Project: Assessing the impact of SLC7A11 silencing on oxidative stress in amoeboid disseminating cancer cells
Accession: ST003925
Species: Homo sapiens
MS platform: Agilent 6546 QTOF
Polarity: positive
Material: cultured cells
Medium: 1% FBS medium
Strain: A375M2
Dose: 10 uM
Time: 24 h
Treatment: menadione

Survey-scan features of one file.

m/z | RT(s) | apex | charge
1150.714 | 628 | 8.7e3 | -
1159.641 | 628 | 8.6e3 | -
1159.574 | 628 | 8.4e3 | -
1073.603 | 628 | 7.8e3 | -
296.158 | 628 | 7.6e3 | -
1082.132 | 628 | 7.3e3 | 3
1082.072 | 628 | 6.7e3 | 3
1075.269 | 628 | 6.7e3 | -
1172.281 | 628 | 6.0e3 | -
1074.399 | 628 | 5.9e3 | -
166.046 | 628 | 5.9e3 | -
1172.064 | 628 | 5.7e3 | -
1085.658 | 628 | 5.6e3 | -
1065.588 | 629 | 9.6e3 | -
1159.565 | 629 | 9.4e3 | -
1014.624 | 629 | 8.4e3 | -
947.648 | 629 | 6.9e3 | -
1159.352 | 629 | 6.8e3 | -
955.065 | 629 | 6.6e3 | -
1014.502 | 629 | 6.4e3 | -
1083.736 | 629 | 6.2e3 | -
1159.656 | 629 | 6.0e3 | -
1083.600 | 629 | 5.8e3 | -
1090.602 | 629 | 5.5e3 | -
1088.595 | 629 | 5.5e3 | -
1082.059 | 630 | 8.4e3 | 3
1014.817 | 630 | 7.8e3 | -
1080.522 | 630 | 6.7e3 | -
1065.334 | 630 | 6.4e3 | -
1161.068 | 630 | 6.3e3 | -
1014.638 | 630 | 6.3e3 | -
1065.423 | 630 | 5.8e3 | -
195.111 | 631 | 1.2e4 | -
1014.437 | 631 | 7.1e3 | -
1157.495 | 631 | 6.8e3 | -
1157.702 | 631 | 5.9e3 | -
1087.130 | 631 | 5.9e3 | -
1157.563 | 632 | 6.4e3 | -
1080.321 | 632 | 6.4e3 | -
745.413 | 633 | 3.1e4 | 1
771.419 | 633 | 8.6e3 | -
1090.536 | 633 | 5.8e3 | -
504.276 | 633 | 5.6e3 | -
196.915 | 634 | 8.9e3 | -
655.233 | 636 | 1.1e4 | -
414.127 | 637 | 1.1e4 | -
406.214 | 638 | 3.1e4 | 2
701.488 | 638 | 1.2e4 | -
249.155 | 638 | 6.9e3 | -
269.109 | 638 | 6.4e3 | -
323.118 | 638 | 6.1e3 | -
789.438 | 639 | 1.9e4 | 1
158.025 | 640 | 1.7e4 | -
295.112 | 640 | 1.1e4 | -
184.041 | 640 | 1.0e4 | -
202.051 | 640 | 8.9e3 | -
353.155 | 640 | 5.7e3 | -
199.051 | 640 | 5.5e3 | -
213.085 | 640 | 5.5e3 | -
326.128 | 641 | 2.7e4 | -
586.028 | 641 | 1.6e4 | -
366.076 | 641 | 1.1e4 | -
521.303 | 641 | 9.7e3 | -
386.135 | 641 | 9.0e3 | -
305.108 | 641 | 7.6e3 | -
540.041 | 641 | 7.2e3 | -
364.081 | 641 | 6.1e3 | -
314.167 | 641 | 5.7e3 | -
370.095 | 642 | 3.2e4 | 1
460.250 | 642 | 2.7e4 | 1
291.092 | 642 | 2.3e4 | -
158.116 | 642 | 9.7e3 | -
295.094 | 643 | 2.9e4 | -
579.233 | 643 | 2.7e4 | -
229.152 | 643 | 2.3e4 | -
857.356 | 643 | 2.2e4 | -
112.111 | 643 | 2.2e4 | -
557.250 | 643 | 2.0e4 | 1
551.234 | 643 | 1.6e4 | -
596.261 | 643 | 1.6e4 | 1
183.147 | 643 | 1.4e4 | -
110.974 | 643 | 1.3e4 | -
144.064 | 643 | 1.1e4 | -
694.205 | 643 | 1.0e4 | -
666.206 | 643 | 8.9e3 | -
509.004 | 643 | 8.3e3 | -
325.121 | 643 | 8.2e3 | -
1113.481 | 643 | 7.9e3 | 1
647.018 | 643 | 7.8e3 | -
950.342 | 643 | 7.5e3 | -
295.108 | 643 | 7.2e3 | -
141.064 | 643 | 7.1e3 | -
972.326 | 643 | 7.1e3 | -
341.098 | 643 | 6.9e3 | -
317.084 | 643 | 6.8e3 | -
363.080 | 643 | 6.4e3 | -
761.989 | 643 | 6.2e3 | -
573.215 | 643 | 5.8e3 | -
455.079 | 643 | 5.8e3 | -
114.054 | 643 | 5.7e3 | -
